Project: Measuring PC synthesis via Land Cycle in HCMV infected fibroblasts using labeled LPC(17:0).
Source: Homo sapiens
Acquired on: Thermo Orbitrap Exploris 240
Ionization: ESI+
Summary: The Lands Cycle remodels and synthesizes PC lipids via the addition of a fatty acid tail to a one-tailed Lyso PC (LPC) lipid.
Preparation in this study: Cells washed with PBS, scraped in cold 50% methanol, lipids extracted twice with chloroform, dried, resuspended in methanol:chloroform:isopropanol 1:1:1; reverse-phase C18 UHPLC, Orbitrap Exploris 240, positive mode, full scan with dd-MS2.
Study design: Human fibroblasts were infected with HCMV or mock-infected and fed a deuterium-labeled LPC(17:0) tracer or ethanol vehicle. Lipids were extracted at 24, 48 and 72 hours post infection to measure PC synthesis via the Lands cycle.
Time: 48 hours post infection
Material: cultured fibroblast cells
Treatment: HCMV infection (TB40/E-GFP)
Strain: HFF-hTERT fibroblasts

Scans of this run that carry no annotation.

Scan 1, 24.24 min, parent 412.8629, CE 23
    mz[55.8903] = 859
    mz[66.0405] = 1000
    mz[69.9013] = 860
    mz[131.9336] = 929
    mz[266.9048] = 930
    mz[387.4323] = 830
    mz[397.2677] = 937

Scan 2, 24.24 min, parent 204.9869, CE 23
    mz[63.9771] = 97
    mz[78.0835] = 98
    mz[88.9782] = 136
    mz[138.0091] = 98
    mz[202.0891] = 210
    mz[204.9867] = 1000

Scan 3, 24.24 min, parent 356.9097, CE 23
    mz[99.0209] = 955
    mz[158.8198] = 985
    mz[190.9430] = 951
    mz[207.2107] = 843
    mz[287.0061] = 1000
    mz[339.3362] = 818

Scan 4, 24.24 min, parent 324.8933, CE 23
    mz[50.8302] = 744
    mz[51.2593] = 791
    mz[51.3596] = 792
    mz[52.8763] = 765
    mz[60.0297] = 722
    mz[92.4689] = 810
    mz[124.9479] = 854
    mz[141.2981] = 721
    mz[141.4426] = 737
    mz[141.4921] = 758
    mz[219.3173] = 771
    mz[231.3472] = 775
    mz[244.2827] = 1000
    mz[246.3978] = 847

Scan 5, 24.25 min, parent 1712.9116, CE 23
    mz[174.6964] = 485
    mz[182.9352] = 527
    mz[202.0890] = 1000
    mz[348.4477] = 481
    mz[983.5891] = 479
    mz[997.6069] = 500
    mz[1048.7101] = 512
    mz[1220.7959] = 629
    mz[1380.5941] = 551
    mz[1582.5062] = 545

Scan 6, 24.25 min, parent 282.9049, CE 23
    mz[59.0127] = 804
    mz[125.0969] = 914
    mz[152.9138] = 1000

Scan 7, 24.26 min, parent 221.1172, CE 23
    mz[50.9997] = 51
    mz[63.0699] = 61
    mz[88.9777] = 55
    mz[90.9765] = 315
    mz[97.0296] = 51
    mz[134.9653] = 48
    mz[146.1126] = 52
    mz[221.1172] = 1000

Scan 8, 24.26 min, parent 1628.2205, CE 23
    mz[240.8918] = 852
    mz[243.1220] = 889
    mz[261.2959] = 864
    mz[838.6932] = 1000
    mz[935.3283] = 956
    mz[1487.7733] = 955

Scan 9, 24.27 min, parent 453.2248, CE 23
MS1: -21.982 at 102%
    mz[52.0009] = 304
    mz[130.8347] = 360
    mz[159.0293] = 334
    mz[187.8417] = 303
    mz[309.8789] = 345
    mz[395.6730] = 331
    mz[453.2256] = 1000

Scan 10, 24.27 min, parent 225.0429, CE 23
    mz[50.9364] = 281
    mz[145.9791] = 253
    mz[160.0193] = 320
    mz[225.0429] = 1000

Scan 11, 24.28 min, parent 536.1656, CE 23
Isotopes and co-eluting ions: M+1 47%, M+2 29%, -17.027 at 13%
    mz[81.9706] = 320
    mz[146.8153] = 303
    mz[161.1892] = 330
    mz[281.0508] = 480
    mz[281.9398] = 292
    mz[299.0616] = 1000
    mz[300.0997] = 286
    mz[340.6991] = 291
    mz[415.0366] = 694
    mz[471.2993] = 281
    mz[503.1043] = 356
    mz[514.3623] = 284

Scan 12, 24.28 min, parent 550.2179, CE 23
    mz[82.3689] = 845
    mz[87.5652] = 688
    mz[88.1282] = 1000
    mz[104.6690] = 850
    mz[109.6496] = 774
    mz[126.6299] = 836
    mz[225.5061] = 829
    mz[451.4797] = 863
